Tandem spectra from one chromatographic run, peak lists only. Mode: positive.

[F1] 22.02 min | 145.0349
Ion m/z = 53.0422 55.0213 55.9827 56.9659 57.9354 59.9310 60.9908 62.9316 62.9847 71.0511 81.0357 84.9607 85.0290 90.9898 99.0420 103.9545 104.0116
Abundance = 5 14 4 6 2 6 8 13 100 8 3 7 12 7 20 5 18

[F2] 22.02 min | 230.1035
Ion m/z = 56.9408 86.0612 91.0519 99.0166 114.9197 115.0559 119.0092 124.0748 130.8958 135.1115 148.9131 167.0826 170.9963 172.1114 180.0822 180.9090 189.0163 192.0827 193.0873 194.0946 207.0260 230.1052
Abundance = 56 31 24 33 44 36 27 28 57 29 81 32 32 43 100 89 34 69 35 58 36 50

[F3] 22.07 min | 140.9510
Ion m/z = 51.9423 53.0409 54.9395 55.0548 55.9346 55.9425 56.9679 59.9370 67.9366 72.9402 79.0566 81.0478
Abundance = 24 25 20 18 10 5 15 5 100 55 6 18

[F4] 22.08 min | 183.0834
Ion m/z = 55.9380 56.9451 67.9360 71.9276 72.9365 77.0394 80.9780 84.9581 96.9387 97.9708 98.9850 100.9307 100.9392 105.0347 115.0461 115.0642
Abundance = 28 100 13 15 9 28 19 5 8 64 25 3 3 9 8 16

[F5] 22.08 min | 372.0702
Ion m/z = 73.0475 74.0492 111.0451 129.0592 133.0136 178.9692 190.9987 206.0203 223.9372 249.9896 250.0022 250.9558 251.9649 266.0082 266.0238 266.9987 267.9994 281.0539 282.0514 355.1079 356.0644 356.0824
Abundance = 44 19 6 10 10 6 16 6 18 7 7 18 59 7 42 39 100 5 48 5 52 34

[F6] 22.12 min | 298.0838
Ion m/z = 73.0516 191.0055 192.0011 197.8970 206.0156 206.0283 207.0251 248.9911 249.9741 249.9911 266.0136 266.0299 282.0464
Abundance = 5 13 13 5 32 8 5 15 6 35 15 32 100

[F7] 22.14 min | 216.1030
Ion m/z = 55.0567 56.9689 70.0631 70.0667 71.0528 81.0322 84.0784 92.8991 106.0695 126.0905 135.0799 145.0719 154.0724 154.0879 170.1107 198.1116
Abundance = 8 6 4 17 12 9 8 7 3 34 6 5 4 13 11 100

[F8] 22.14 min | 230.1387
Ion m/z = 55.0572 55.9371 82.0718 83.0798 84.9594 86.0631 100.9278 130.9005 140.0997 144.0620 156.0970 166.0608 180.0771 182.0769 188.9697 190.0655 191.0747 194.0779 228.0606
Abundance = 11 54 56 56 29 43 47 100 37 56 77 60 62 21 64 21 64 43 70

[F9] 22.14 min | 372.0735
Ion m/z = 73.0478 74.0499 101.0568 129.0569 178.9627 191.0018 192.9785 207.0311 223.9368 248.9900 249.9901 250.9694 251.9683 266.0200 266.9985 267.9995 281.0516 282.0538 327.0754 355.0837 355.1074 356.0697
Abundance = 28 11 5 8 4 5 4 6 8 7 17 27 36 16 41 100 4 22 6 4 5 54

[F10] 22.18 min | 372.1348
Ion m/z = 73.0489 74.0517 129.0546 150.0414 208.0317 248.9843 249.9836 249.9989 250.9704 251.9670 266.0246 266.9847 267.0016 267.9986 269.9778 281.0598 282.0544 286.0045 327.0634 355.0889 355.1128 356.0720
Abundance = 34 10 8 5 10 11 8 7 22 27 14 5 26 100 15 6 18 9 3 3 15 45

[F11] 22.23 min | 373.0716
Ion m/z = 73.0485 75.0458 133.0138 151.0383 209.0323 223.9363 224.9351 248.9885 250.9784 251.9631 252.9654 254.9428 265.0179 267.0049 267.9978 268.9952 270.9771 281.0551 282.0511 283.0475 355.0808 357.0668
Abundance = 31 7 4 4 4 4 6 4 28 6 45 3 5 42 18 100 6 3 5 21 5 62

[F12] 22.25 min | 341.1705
Ion m/z = 56.9705 65.0400 77.0401 91.0547 149.0222 151.0532 152.0620 165.0701 166.0814 167.0860 182.0741 215.0261 226.0863 228.0892 229.0415 233.0388 247.0434 247.0581 251.0491 265.0610 295.1969 341.1723
Abundance = 8 9 12 27 9 16 100 67 10 18 15 25 8 28 72 10 12 16 22 26 12 93

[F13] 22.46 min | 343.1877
Ion m/z = 57.0743 71.0875 73.0300 83.0875 101.0254 101.0951 119.0304 119.0364 127.0093 127.8898 144.8719 167.0315 180.9768 195.0187 195.0314 223.1484 226.9040 229.0909 243.0953 254.9857 293.1852 325.1989
Abundance = 21 18 26 8 100 14 13 28 12 10 14 9 16 23 10 10 10 11 14 15 12 29

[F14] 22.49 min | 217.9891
Ion m/z = 55.0554 70.0672 81.0329 83.0512 84.0818 108.0817 128.1026 128.9589 132.9731 152.1081 156.1014 182.1135 182.1247 200.1281
Abundance = 4 3 2 2 20 3 3 3 3 5 13 5 2 100

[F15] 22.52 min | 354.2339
Ion m/z = 98.9757 156.8887 203.1133 238.8601 294.0619
Abundance = 86 27 92 100 74

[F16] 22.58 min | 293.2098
Ion m/z = 65.0394 71.9531 84.9582 91.0530 91.0611 98.9745 98.9827 101.0625 110.9773 126.9482 130.9966 149.0255 156.8869 201.0410
Abundance = 13 21 39 84 16 16 11 5 17 12 24 95 7 100

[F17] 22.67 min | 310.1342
Ion m/z = 59.0522 72.0454 72.9376 84.9626 98.9747 100.0760 121.0251 149.0259 149.0419 250.9069 257.1594 269.0172 310.1376
Abundance = 8 14 8 7 6 2 3 31 9 31 4 16 100

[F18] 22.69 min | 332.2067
Ion m/z = 55.9425 84.9645 98.9851 127.0079 127.8818 140.9109 168.0544 170.9298 172.8772 207.0370 223.0616 230.8855 249.8528 287.0915 314.0298 332.2073
Abundance = 9 19 70 14 10 10 16 6 22 12 28 26 27 21 22 100

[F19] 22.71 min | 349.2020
Ion m/z = 91.0536 113.0604 114.0621 126.9478 140.9091 149.0254 153.0273 182.9297 204.8829 209.0674 244.9531 349.2024
Abundance = 59 68 49 12 17 17 4 9 5 5 16 100

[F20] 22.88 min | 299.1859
Ion m/z = 72.0810 73.0462 75.0475 84.9628 95.0901 155.0847 162.9420 175.0495 176.9883 184.8609 189.0229 191.0130 192.9966 207.0102 209.0374 248.9774 249.9875 250.9865 265.0249 267.0142 281.0328 283.0500
Abundance = 6 8 9 6 6 7 6 8 6 8 8 10 17 15 9 5 19 75 12 59 30 100

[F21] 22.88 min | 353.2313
Ion m/z = 167.0451 266.1406 335.2141 353.2287
Abundance = 4 3 12 100

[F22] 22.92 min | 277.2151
Ion m/z = 55.9380 56.9460 57.0765 69.0713 84.9574 95.0836 127.8624 143.8562 149.9107 156.8835 171.1200 177.0917 179.1135 201.1292 217.8572 217.8693 221.1094 235.1578
Abundance = 51 10 5 6 19 13 39 82 42 26 27 9 37 10 10 15 20 100

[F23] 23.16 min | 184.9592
Ion m/z = 53.9445 54.9503 55.0576 56.9677 57.9375 58.9448 69.0750 70.0693 70.9431 84.9447 84.9603 85.9428 97.9898 98.0621 98.9356 98.9621 99.9700 114.9609 115.9632 126.9663 156.8898 167.0753
Abundance = 9 8 7 8 66 31 6 14 14 7 35 6 10 6 9 100 17 13 11 14 10 6

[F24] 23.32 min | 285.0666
Ion m/z = 55.9325 55.9406 56.9440 56.9657 57.0777 72.9370 95.0918 99.0417 100.9334 112.9699 117.9292 119.0834 133.1015 136.9321 141.9603 167.9518 200.9458 202.8671 207.0277 215.8856 252.9815 257.1523
Abundance = 14 18 37 14 28 26 24 24 18 29 40 47 14 14 40 24 43 100 26 72 19 29

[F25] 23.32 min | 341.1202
Ion m/z = 91.0532 128.0605 139.0092 152.0536 152.0623 164.0626 165.0716 167.0820 168.0717 182.0688 211.0022 215.0246 226.0744 227.0854 228.0941 229.0073 229.0408 247.0570 251.0458 265.0578 281.1001 341.1212
Abundance = 24 11 12 13 100 16 97 20 11 33 18 12 23 34 31 12 59 16 16 17 20 46

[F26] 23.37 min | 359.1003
Ion m/z = 83.9334 127.8689 160.9994 166.0770 168.0781 210.8808 240.8402 243.8291 253.8241 266.9493 270.9823 274.0610 287.0758 294.9469 313.1937 313.2574 331.0592 331.0715 331.0880 342.0987 343.0314 359.0992
Abundance = 1 1 2 4 1 2 2 1 1 2 2 2 1 2 6 2 6 7 1 22 5 100

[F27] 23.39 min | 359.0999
Ion m/z = 65.0415 71.0518 73.0529 84.9646 150.9717 165.0713 172.8670 196.8538 214.9184 230.9008 254.9924 268.9557 299.8264 331.0901 342.0984 359.1028
Abundance = 1 3 2 3 2 5 1 5 3 8 6 2 2 12 19 100

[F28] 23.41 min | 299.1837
Ion m/z = 73.0486 74.0519 156.8900 178.9994 181.0010 191.0012 191.9987 192.9945 194.9840 204.9910 205.0173 207.0108 207.0242 209.0285 248.9907 250.9866 265.0208 267.0170 281.0360 281.0532 283.0482 299.1823
Abundance = 5 4 8 8 7 12 4 13 5 7 6 9 5 13 11 71 4 51 4 11 100 59

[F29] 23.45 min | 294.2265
Ion m/z = 57.0722 72.9340 73.0299 92.0605 128.8684 132.9014 143.8591 161.0936 162.8250 171.1374
Abundance = 10 7 5 11 22 10 10 8 8 100

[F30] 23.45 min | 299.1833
Ion m/z = 72.0820 73.0504 84.9567 164.9641 191.0072 192.9930 205.0165 207.0170 208.0308 209.0176 209.0309 209.0401 245.2251 248.9875 250.9879 267.0211 281.0405 281.0540 281.0606 283.0502 283.0771 299.1805
Abundance = 4 7 7 5 7 10 5 31 5 4 5 4 6 25 75 49 6 6 9 97 6 100

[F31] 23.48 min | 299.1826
Ion m/z = 72.0832 73.0477 162.9528 190.9959 192.9928 193.0008 203.0031 204.9918 205.0134 207.0148 207.0343 209.0260 219.8582 248.9823 249.9783 250.9818 250.9952 265.0114 267.0184 281.0504 283.0454 299.1824
Abundance = 4 10 8 7 6 7 4 9 8 12 6 12 4 12 8 51 29 11 62 23 100 81

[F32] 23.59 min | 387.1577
Ion m/z = 58.9620 98.9791 136.9248 156.8856 157.0241 228.9026 241.9116 342.1110
Abundance = 41 26 21 100 89 27 55 98

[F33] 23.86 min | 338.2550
Ion m/z = 57.0723 73.0309 84.9593 91.0571 101.0607 129.0886 158.9965 171.1364 201.0531 231.8722 264.1109 278.1278 279.0764 279.1257 279.1426 293.0509 293.1110 294.1653 297.0555
Abundance = 6 5 2 6 5 2 2 100 3 2 6 5 2 3 7 2 23 17 2

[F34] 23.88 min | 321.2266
Ion m/z = 57.0749 72.9403 73.0317 84.9619 145.8596 149.0108 167.0378 171.1360
Abundance = 8 6 7 4 3 8 11 100

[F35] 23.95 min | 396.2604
Ion m/z = 55.9377 72.0880 84.9606 101.0603 105.0349 144.8642 149.0264 149.9751 159.1025 160.9735 193.9588 193.9735 204.9568 221.9597 244.9742 248.9428 278.0211 278.9646 304.9322 322.0254 337.1964
Abundance = 13 15 6 100 4 4 38 61 4 4 14 19 29 89 21 76 54 17 24 6 25

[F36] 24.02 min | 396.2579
Ion m/z = 55.9346 59.0553 70.0483 101.0610 105.0347 135.9671 149.0308 149.9767 204.9619 221.9579 229.0563 248.9376 308.8237 325.1927
Abundance = 7 4 12 100 12 16 11 20 20 72 21 37 33 34

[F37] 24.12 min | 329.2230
Ion m/z = 73.0480 80.9746 84.9606 98.9847 102.1252 130.0312 148.0383 153.0789 172.8589 174.9917 176.9875 207.0288 217.0256 217.1010 230.1199 283.0596
Abundance = 3 13 3 100 2 4 9 3 7 7 6 2 2 5 3 5

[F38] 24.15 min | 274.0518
Ion m/z = 51.0252 77.0400 84.9604 95.0027 128.0620 148.9702 154.0760 158.8892 171.0377 173.0506 201.0452 214.9183 228.1267
Abundance = 3 8 2 3 2 2 4 3 9 8 100 4 2

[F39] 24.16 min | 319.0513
Ion m/z = 56.9447 76.9370 91.0558 110.9765 119.0844 127.8689 145.0632 146.9891 159.1131 160.9126 170.8734 172.8650 190.9778 191.0002 203.0961 219.0131 231.0692 236.8253 259.8946 263.0044 274.8723 278.0400
Abundance = 24 3 22 4 6 4 10 9 7 7 5 8 11 8 6 72 12 13 6 100 13 16

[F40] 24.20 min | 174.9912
Ion m/z = 56.9455 56.9732 72.9365 74.9323 92.8980 92.9073 98.9548 133.9334
Abundance = 4 4 19 15 100 45 11 13

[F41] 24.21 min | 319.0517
Ion m/z = 86.0981 90.0520 91.0576 100.9349 105.0741 114.9197 119.0883 121.0998 151.1201 157.0510 190.9738 201.0542 218.8676 219.0094 236.8775 262.9875 263.0033 263.0248 274.1363
Abundance = 3 7 14 4 11 15 17 12 13 18 39 10 47 100 16 12 75 6 44

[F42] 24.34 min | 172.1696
Ion m/z = 55.9367 56.9716 57.0722 57.9380 70.0666 71.0874 71.9308 72.0455 72.9395 84.0855 84.9628 89.9104 89.9397 98.9652 112.9545 116.0638 126.0898 128.0602 130.9697 142.0614 157.0869 172.1674
Abundance = 12 4 20 7 10 32 90 3 100 4 19 5 58 4 45 4 4 9 29 9 7 10

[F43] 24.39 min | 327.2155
Ion m/z = 51.0276 77.0394 80.9752 98.9854 128.0628 150.0468 151.0553 152.0624 153.0691 168.0574 174.9905 202.0816 215.0253 226.0765 227.0848 228.0808 228.0959 229.1030 233.0380 251.0493 291.0586 327.2127
Abundance = 3 15 12 100 3 3 9 43 15 18 10 4 43 3 6 2 14 5 20 20 3 35

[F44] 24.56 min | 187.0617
Ion m/z = 55.9373 56.9447 59.9326 60.9399 71.9312 72.9385 74.9544 84.9587 89.9414 96.9635 97.9703 100.9330 100.9575 101.9615 115.0524 116.9492 116.9580 117.9350 128.9514 141.9623 145.9287 159.0676
Abundance = 100 75 32 9 17 93 7 6 7 9 35 60 28 6 7 7 7 9 26 7 20 8

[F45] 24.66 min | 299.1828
Ion m/z = 55.0566 72.0837 73.0491 81.0706 156.8859 193.0020 205.0016 207.0125 207.0279 209.0320 248.9940 250.9901 265.0171 267.0086 267.0234 283.0500 299.1844
Abundance = 2 4 10 6 4 19 16 10 11 31 2 32 7 23 49 100 77

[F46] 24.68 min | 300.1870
Ion m/z = 89.0650 95.0829 136.9289 140.9148 158.9268 182.0027 184.8639 207.0091 207.0245 208.0374 218.8518 240.8835 249.9851 250.9857 251.9835 253.9569 254.1087 268.0009 268.0228 283.1750 284.0536 300.1868
Abundance = 7 11 17 10 9 10 14 8 8 16 8 20 12 12 78 12 9 9 15 13 100 100

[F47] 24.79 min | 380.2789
Ion m/z = 68.9963 71.0884 84.9618 91.0510 102.1320 105.0312 118.9866 123.1175 139.8890 140.9174 144.8725 149.0171 168.9905 186.9003 190.8696 200.9918 218.8559 250.1768 279.0859 291.9624 306.1470 334.0098
Abundance = 62 11 24 31 79 33 57 22 15 15 23 24 25 18 27 37 29 21 22 100 11 12

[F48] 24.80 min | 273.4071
Ion m/z = 55.0603 55.9403 56.9641 69.0772 71.0897 72.9376 79.0489 81.0763 83.0476 84.9597 88.0808 98.9701 106.0847 130.9191 158.8947 165.9062 172.9868 174.1069 201.0445 256.2742
Abundance = 6 50 13 21 14 14 7 15 15 100 16 33 26 38 42 32 22 11 36 27

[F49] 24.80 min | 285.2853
Ion m/z = 55.9337 55.9391 56.9475 71.0850 74.9374 79.0558 84.9602 85.0979 86.1013 97.9709 105.0739 111.0866 113.0940 133.9088 159.9635 174.8643 189.0114 215.8796 218.9625 239.0947 240.2330 285.2852
Abundance = 7 6 4 6 3 3 4 5 7 6 6 4 6 19 7 7 5 11 8 6 100 33

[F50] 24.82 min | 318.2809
Ion m/z = 57.0723 70.0643 71.0842 88.0786 106.0863 112.0587 114.0713 116.0526 146.0985 148.9636 153.1269 256.2650 274.2781 282.2581 300.2653 300.2762 318.2797
Abundance = 1 1 3 2 1 3 8 2 2 3 2 17 18 51 6 2 100

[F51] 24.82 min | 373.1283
Ion m/z = 73.0486 75.0455 133.0133 135.0113 180.9996 224.9360 250.9733 250.9899 252.9631 265.0207 267.0001 267.9983 268.9968 281.2508 283.0516 285.0332 297.0728 325.0764 343.0857 357.0683 358.1031 373.1295
Abundance = 29 7 10 7 5 17 23 10 46 6 28 13 100 6 27 7 5 8 66 63 9 38

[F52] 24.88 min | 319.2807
Ion m/z = 55.0595 55.9372 57.0748 72.9430 86.1012 112.9920 127.8904 157.0504 158.0762 158.1163 162.8330 192.9459 236.8302 236.8548 257.2606 257.2820 263.0095 272.8102 275.2797 283.2464 283.2679 301.2173
Abundance = 18 18 24 20 28 25 27 40 20 85 20 33 43 18 25 25 90 26 33 47 100 27

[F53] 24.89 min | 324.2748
Ion m/z = 57.0768 59.0524 71.0886 82.9910 84.9594 93.0351 121.0283 139.8883 140.9137 149.0229 171.0392 173.0470 173.1464 201.0448 205.0813 212.0770 218.8382 236.8555 246.9742 247.0473 279.0929 283.0124
Abundance = 4 8 2 2 4 3 6 2 8 100 2 3 6 36 5 5 3 3 6 3 66 3

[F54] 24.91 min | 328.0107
Ion m/z = 73.0454 80.9734 98.9842 99.9893 140.9118 151.0584 152.0620 153.0695 154.0809 174.9935 205.1292 207.0318 216.0232 221.0910 222.8698 229.0969 230.1020 234.0393 240.8474 268.8829 293.2130 310.2462
Abundance = 8 5 100 7 6 7 15 10 7 20 10 20 9 14 11 7 14 8 14 9 5 6

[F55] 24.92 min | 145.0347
Ion m/z = 55.0215 57.0350 62.9350 62.9834 71.9547 84.9627 92.0558 98.9660 99.0446 104.0098
Abundance = 12 2 26 100 4 33 13 7 13 49

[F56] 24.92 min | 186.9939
Ion m/z = 55.9382 56.9446 59.9328 60.9381 71.9317 72.9390 81.0744 97.9710 100.9333 100.9572 103.0335 128.9525
Abundance = 100 63 8 6 3 72 4 40 88 24 16 14

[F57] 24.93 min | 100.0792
Ion m/z = 51.0248 53.0410 55.0530 55.9383 57.0366 57.9365 58.0310 59.9317 71.9323 72.9364 74.9417 77.0392 79.0496 79.0571 81.0689 87.9418
Abundance = 4 13 11 44 8 100 15 29 9 32 9 18 5 23 27 10

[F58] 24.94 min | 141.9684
Ion m/z = 53.0429 55.0583 55.9370 56.9442 56.9676 71.9300 71.9377 72.9404 97.9719 100.9311
Abundance = 2 4 42 100 6 5 4 16 12 17

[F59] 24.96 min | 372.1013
Ion m/z = 73.0482 74.0496 80.9761 98.9861 134.0124 174.9911 192.0059 208.0334 249.9987 250.9742 251.9626 251.9803 265.0150 266.0279 266.9542 267.0013 267.9987 281.0615 282.0522 327.0060 340.0415 356.0693
Abundance = 23 14 6 39 6 16 5 6 21 22 25 8 4 16 6 48 100 7 8 5 5 45

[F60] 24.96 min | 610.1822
Ion m/z = 73.0480 147.0642 149.0445 221.0854 265.0124 267.0015 281.0413 281.0546 326.9677 326.9881 353.9444 355.0727 400.9831 401.0003 415.0460 610.1786
Abundance = 4 14 2 29 2 38 7 17 11 9 7 100 26 6 16 22

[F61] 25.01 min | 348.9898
Ion m/z = 91.0591 150.9517 204.8366 272.9787 348.9859
Abundance = 19 3 4 28 100

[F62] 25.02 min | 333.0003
Ion m/z = 80.9736 98.9861 100.9854 176.9806 176.9919
Abundance = 18 100 27 4 4

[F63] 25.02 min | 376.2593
Ion m/z = 57.0738 79.0545 98.9841 125.0672 126.0558 174.9933 176.9884 176.9941 191.1166 208.1467 209.1251 209.1377 218.1266 260.1414 268.9728 271.9983 275.1719 292.2003 293.1843 302.1833 343.2246 376.2565
Abundance = 6 1 6 1 4 1 2 1 4 4 3 1 4 1 1 1 9 12 10 22 2 100

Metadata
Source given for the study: vinegar
Instrument: Agilent 5977B,  TripleTOF5600
Material: commercial vinegar
Title: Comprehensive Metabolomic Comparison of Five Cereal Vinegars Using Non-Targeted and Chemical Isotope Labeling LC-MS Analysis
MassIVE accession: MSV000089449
